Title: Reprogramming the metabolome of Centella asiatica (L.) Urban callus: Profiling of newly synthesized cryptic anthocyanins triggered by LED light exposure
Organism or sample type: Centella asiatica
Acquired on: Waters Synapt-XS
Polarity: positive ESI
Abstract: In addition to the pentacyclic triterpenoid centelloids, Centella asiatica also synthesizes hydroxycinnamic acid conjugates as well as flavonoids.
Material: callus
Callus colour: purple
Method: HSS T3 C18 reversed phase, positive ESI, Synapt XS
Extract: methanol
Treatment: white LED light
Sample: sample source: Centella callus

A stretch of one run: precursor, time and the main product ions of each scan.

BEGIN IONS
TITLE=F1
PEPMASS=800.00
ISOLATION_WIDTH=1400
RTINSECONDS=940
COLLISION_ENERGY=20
124.0952 999
END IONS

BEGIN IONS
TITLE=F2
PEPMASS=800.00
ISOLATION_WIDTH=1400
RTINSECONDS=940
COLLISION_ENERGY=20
124.0879 324
124.0983 999
END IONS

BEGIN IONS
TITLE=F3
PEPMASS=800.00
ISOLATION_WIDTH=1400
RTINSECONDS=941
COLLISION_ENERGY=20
124.0976 999
END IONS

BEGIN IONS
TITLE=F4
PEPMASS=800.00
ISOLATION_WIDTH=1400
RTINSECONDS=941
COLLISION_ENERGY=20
124.0950 999
124.1055 239
END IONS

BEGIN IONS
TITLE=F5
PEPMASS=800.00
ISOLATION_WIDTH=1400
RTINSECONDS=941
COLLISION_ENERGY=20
124.0915 999
END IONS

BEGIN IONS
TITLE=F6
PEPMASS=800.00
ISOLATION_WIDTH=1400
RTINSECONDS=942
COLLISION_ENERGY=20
124.0979 999
END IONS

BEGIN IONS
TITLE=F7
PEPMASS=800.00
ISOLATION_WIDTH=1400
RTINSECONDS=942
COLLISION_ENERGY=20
124.0926 999
END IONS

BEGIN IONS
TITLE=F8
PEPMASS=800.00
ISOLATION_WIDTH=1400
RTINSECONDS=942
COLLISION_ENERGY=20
124.0993 999
END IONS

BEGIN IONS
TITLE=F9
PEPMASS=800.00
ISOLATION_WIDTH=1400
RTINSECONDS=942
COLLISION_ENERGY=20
124.0927 999
END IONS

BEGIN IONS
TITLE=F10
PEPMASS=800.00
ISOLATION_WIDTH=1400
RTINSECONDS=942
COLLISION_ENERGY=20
124.0964 999
END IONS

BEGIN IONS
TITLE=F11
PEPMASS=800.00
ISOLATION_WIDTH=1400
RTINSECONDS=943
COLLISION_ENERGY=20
124.0952 999
END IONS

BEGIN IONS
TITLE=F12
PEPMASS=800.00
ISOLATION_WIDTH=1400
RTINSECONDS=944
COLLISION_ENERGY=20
239.1624 963
283.1840 999
END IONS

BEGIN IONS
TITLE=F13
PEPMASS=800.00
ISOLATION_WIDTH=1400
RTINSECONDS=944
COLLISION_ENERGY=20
239.1682 999
END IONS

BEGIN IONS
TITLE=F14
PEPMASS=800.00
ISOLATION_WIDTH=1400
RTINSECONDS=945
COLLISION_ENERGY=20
195.1306 782
195.1366 858
283.1859 999
END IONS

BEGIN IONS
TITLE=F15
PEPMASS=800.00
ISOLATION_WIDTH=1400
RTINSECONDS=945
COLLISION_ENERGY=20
239.1628 999
END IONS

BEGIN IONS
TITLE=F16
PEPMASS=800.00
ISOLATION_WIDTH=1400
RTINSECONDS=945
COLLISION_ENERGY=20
195.1364 999
195.1472 932
END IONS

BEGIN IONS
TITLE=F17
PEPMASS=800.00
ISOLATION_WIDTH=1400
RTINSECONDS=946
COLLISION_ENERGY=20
283.1952 999
END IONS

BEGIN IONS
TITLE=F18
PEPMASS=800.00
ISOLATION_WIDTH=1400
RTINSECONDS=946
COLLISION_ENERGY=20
239.1557 999
239.1708 464
END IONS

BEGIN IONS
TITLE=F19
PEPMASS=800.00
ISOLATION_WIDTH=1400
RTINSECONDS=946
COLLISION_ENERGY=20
239.1717 999
283.1938 805
END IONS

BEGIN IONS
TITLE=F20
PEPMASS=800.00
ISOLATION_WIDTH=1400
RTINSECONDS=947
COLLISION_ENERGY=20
195.1303 999
239.1587 823
END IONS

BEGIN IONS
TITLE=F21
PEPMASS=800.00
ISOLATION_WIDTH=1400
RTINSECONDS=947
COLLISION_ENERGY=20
195.1425 999
END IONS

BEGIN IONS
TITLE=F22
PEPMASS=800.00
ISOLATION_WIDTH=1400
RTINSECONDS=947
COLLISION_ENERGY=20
195.1332 753
283.1921 999
END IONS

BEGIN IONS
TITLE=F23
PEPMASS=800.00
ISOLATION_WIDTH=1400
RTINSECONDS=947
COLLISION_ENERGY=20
283.1839 724
283.1949 999
END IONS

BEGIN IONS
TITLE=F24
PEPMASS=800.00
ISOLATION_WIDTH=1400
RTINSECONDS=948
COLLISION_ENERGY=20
239.1587 999
END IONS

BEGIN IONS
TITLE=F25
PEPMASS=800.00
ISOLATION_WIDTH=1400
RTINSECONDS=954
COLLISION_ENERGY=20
251.0613 999
END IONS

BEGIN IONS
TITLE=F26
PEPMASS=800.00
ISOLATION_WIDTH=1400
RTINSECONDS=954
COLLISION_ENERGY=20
251.0662 999
END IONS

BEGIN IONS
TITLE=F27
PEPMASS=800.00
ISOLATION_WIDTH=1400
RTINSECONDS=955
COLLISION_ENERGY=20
251.0618 969
251.0702 999
END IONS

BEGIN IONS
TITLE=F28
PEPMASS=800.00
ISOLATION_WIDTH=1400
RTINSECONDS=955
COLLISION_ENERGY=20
124.0972 977
149.0347 999
251.0545 706
251.0696 721
END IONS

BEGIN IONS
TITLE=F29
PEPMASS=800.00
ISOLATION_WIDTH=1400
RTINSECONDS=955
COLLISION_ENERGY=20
251.0583 539
251.0737 999
END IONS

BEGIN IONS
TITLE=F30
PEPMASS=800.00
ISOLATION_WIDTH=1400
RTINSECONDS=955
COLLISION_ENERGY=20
251.0794 999
END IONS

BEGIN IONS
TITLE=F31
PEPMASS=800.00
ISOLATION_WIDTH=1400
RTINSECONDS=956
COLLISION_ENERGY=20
251.0695 999
END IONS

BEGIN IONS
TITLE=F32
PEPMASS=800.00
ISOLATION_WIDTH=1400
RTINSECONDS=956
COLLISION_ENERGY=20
149.0339 999
END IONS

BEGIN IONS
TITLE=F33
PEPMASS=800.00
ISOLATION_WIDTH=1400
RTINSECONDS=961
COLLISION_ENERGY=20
326.3286 999
END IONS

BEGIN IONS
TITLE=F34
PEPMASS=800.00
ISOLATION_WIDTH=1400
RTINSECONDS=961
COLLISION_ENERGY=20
326.3323 999
END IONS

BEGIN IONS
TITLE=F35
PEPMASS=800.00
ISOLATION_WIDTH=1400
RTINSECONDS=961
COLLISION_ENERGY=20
326.3178 754
326.3318 999
END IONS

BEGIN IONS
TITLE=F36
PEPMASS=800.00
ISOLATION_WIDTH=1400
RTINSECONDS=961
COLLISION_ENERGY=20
326.3367 999
END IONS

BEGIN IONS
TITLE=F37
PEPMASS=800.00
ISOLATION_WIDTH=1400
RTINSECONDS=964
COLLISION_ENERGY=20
256.2840 999
END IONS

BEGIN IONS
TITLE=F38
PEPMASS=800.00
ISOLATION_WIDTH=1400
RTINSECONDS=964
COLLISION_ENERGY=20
256.2854 999
END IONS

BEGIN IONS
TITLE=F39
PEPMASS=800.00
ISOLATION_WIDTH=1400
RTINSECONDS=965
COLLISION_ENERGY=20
195.1389 999
END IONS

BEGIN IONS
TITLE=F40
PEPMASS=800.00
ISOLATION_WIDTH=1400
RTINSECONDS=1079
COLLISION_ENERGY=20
124.0949 999
125.0997 120
143.9675 45
143.9727 53
165.1220 52
165.1283 54
247.1887 69
END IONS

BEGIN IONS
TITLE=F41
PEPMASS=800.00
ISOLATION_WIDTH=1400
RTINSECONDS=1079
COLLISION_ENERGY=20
124.0952 999
125.0973 66
165.1250 55
247.1864 104
END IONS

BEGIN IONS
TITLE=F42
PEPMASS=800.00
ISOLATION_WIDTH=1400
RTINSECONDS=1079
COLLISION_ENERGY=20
124.0951 999
125.0999 64
247.1869 85
END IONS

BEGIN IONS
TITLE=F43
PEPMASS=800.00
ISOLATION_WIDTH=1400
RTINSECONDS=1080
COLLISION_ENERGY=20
124.0953 999
125.1002 51
165.1258 48
247.1857 87
END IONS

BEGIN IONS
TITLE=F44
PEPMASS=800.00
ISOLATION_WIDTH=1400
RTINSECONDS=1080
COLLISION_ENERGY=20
124.0951 999
125.0982 69
165.1249 62
247.1858 121
END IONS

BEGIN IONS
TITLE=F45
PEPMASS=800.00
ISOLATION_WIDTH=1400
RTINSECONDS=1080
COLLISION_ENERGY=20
124.0952 999
125.1000 76
165.1173 47
165.1280 56
247.1804 124
247.1916 91
END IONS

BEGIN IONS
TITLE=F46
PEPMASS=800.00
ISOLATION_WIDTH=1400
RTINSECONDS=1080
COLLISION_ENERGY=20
124.0952 999
125.0927 58
125.1008 81
125.9938 54
125.9985 71
165.1158 47
165.1264 49
166.1080 45
166.1144 52
185.0032 54
247.1837 115
247.1979 107
END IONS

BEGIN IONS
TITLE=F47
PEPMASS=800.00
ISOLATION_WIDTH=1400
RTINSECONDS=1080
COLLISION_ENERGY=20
124.0950 999
125.9960 163
143.9713 166
247.1902 135
END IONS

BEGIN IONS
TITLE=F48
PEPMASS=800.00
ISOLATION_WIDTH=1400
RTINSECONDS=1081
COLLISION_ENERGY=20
124.0949 999
125.9966 191
143.9693 186
143.9772 144
247.1815 147
END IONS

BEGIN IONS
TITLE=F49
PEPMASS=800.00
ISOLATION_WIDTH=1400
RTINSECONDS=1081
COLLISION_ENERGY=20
124.0953 999
END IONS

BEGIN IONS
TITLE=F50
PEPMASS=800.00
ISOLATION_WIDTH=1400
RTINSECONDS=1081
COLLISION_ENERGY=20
124.0908 987
124.0968 999
167.0264 678
END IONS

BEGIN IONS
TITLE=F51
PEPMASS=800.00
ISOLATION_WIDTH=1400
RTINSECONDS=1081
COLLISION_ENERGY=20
124.0831 589
124.0963 999
END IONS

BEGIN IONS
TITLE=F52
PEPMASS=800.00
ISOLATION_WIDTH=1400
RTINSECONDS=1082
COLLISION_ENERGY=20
124.0970 999
END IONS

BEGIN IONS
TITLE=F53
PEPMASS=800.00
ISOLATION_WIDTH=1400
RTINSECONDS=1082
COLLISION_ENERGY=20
143.9703 999
END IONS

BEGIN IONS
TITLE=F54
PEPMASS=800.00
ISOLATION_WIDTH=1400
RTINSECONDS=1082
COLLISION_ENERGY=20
124.0921 910
124.0972 999
END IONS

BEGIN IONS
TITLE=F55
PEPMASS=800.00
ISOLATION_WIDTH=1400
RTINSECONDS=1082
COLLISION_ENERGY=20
124.0920 642
124.0995 999
END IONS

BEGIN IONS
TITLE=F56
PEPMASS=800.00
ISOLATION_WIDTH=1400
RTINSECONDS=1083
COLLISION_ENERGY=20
124.0969 999
END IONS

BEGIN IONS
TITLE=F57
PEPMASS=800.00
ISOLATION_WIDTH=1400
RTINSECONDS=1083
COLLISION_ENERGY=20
124.0946 999
END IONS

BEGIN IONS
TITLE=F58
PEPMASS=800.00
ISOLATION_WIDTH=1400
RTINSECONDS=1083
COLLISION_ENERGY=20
124.0927 999
END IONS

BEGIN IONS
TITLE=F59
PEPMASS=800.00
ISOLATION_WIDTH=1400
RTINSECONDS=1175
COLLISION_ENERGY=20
1423.3262 999
END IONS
